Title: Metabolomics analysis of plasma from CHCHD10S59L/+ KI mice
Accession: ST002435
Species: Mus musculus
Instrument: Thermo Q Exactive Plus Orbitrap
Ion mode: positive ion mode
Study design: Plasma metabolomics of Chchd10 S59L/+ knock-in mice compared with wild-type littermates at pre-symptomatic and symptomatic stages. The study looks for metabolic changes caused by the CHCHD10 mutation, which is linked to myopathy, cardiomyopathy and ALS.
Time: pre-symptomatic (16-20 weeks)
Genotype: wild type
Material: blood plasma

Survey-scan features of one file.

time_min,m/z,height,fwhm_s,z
6.08,294.940,1.4e7,20,1
6.08,430.915,7.8e7,21,1
6.08,498.903,4.6e7,19,1
6.08,702.866,2.3e7,19,-
6.12,216.923,4.1e6,3,-
6.17,226.952,3.2e8,21,1
6.19,90.977,1.2e8,21,-
6.20,158.964,1.1e8,20,1
6.20,362.927,6.2e7,21,1
6.20,634.878,3.0e7,19,-
6.20,228.956,4.2e6,20,-
6.20,200.090,3.8e6,24,-
6.20,566.890,3.7e7,19,-
6.21,804.848,4.8e6,17,-
6.26,210.051,1.7e7,11,-
6.27,166.087,9.2e6,10,-
6.27,120.081,1.0e7,10,1
6.27,346.026,5.2e6,10,1
6.33,122.097,6.0e6,8,1
6.37,202.180,2.6e8,2,1
6.37,102.092,3.7e6,2,1
6.38,146.082,3.8e6,28,-
6.50,176.066,5.0e7,8,1
6.50,312.042,1.9e7,7,1
6.52,86.097,3.5e7,9,-
6.53,132.102,5.2e7,9,1
6.56,185.165,3.7e6,3,1
6.63,226.046,9.3e6,6,-
6.64,130.087,7.5e6,20,1
6.65,182.082,8.6e6,6,1
6.67,242.926,4.9e6,1,1
6.67,258.900,5.4e6,2,1
6.68,190.912,5.7e6,11,-
6.68,257.994,3.9e6,7,-
6.70,276.872,3.8e6,12,1
6.70,358.836,3.6e6,13,-
6.70,274.874,1.9e7,12,-
6.70,526.759,8.2e6,12,-
6.70,442.797,7.0e6,12,1
6.72,376.808,4.0e6,12,-
6.74,290.848,1.3e8,13,1
6.74,206.886,1.1e8,14,-
6.74,208.885,2.6e7,13,-
6.74,626.695,1.1e7,11,-
6.74,374.810,1.1e7,12,1
6.74,710.657,7.4e6,10,1
6.74,294.844,3.9e6,13,-
6.75,542.733,3.9e7,11,-
6.75,458.771,3.3e7,12,1
6.75,544.731,2.0e7,12,-
6.75,546.729,4.4e6,11,-
6.75,628.693,6.3e6,11,-
6.75,794.619,5.5e6,10,-
6.75,796.617,4.1e6,10,1
6.76,292.846,3.6e7,13,1
6.77,122.925,1.8e8,15,-
6.77,124.923,2.8e7,14,-
6.89,76.077,8.8e6,10,-
6.90,848.561,6.3e6,5,1
6.91,810.604,1.5e7,4,1
6.93,225.971,3.8e6,9,-
6.94,806.573,2.6e7,4,1
6.94,844.529,1.2e7,6,1
6.95,150.059,4.3e6,2,-
6.99,782.572,3.3e7,5,1
6.99,820.528,2.2e7,6,1
7.01,812.620,3.9e6,4,1
7.05,822.542,6.8e6,8,1
7.06,824.559,2.7e7,6,1
7.08,784.588,2.0e7,6,1
7.09,786.603,8.9e7,5,1
7.14,799.547,6.9e6,7,1
7.15,148.097,1.1e7,72,-
7.17,760.585,7.8e7,6,1
7.17,798.542,1.9e7,6,-
7.17,184.074,4.9e6,8,-
7.18,146.082,5.2e6,66,-
7.18,758.572,2.2e8,6,1
7.18,780.554,5.7e6,6,1
7.18,796.528,5.6e7,6,1
7.26,816.578,4.5e6,7,1
7.26,800.583,4.1e6,6,1
7.28,734.572,1.0e7,5,1
7.35,788.547,1.1e7,6,1
7.37,772.552,8.4e6,5,1
7.37,150.113,2.6e7,7,1
7.47,120.102,2.6e7,7,1
7.47,102.092,8.6e6,7,1
7.47,246.171,7.4e6,5,1
7.48,84.912,4.4e6,10,-
7.48,818.594,3.7e6,8,1
7.59,72.082,7.0e7,8,1
7.59,118.087,6.9e7,8,1
7.59,790.562,1.2e7,8,1
7.69,159.077,9.9e6,11,1
7.69,131.082,6.5e6,12,1
7.77,130.087,7.5e6,65,-
7.99,232.155,1.1e7,7,1
8.01,104.118,4.3e6,2,-
8.03,104.080,4.0e6,2,1
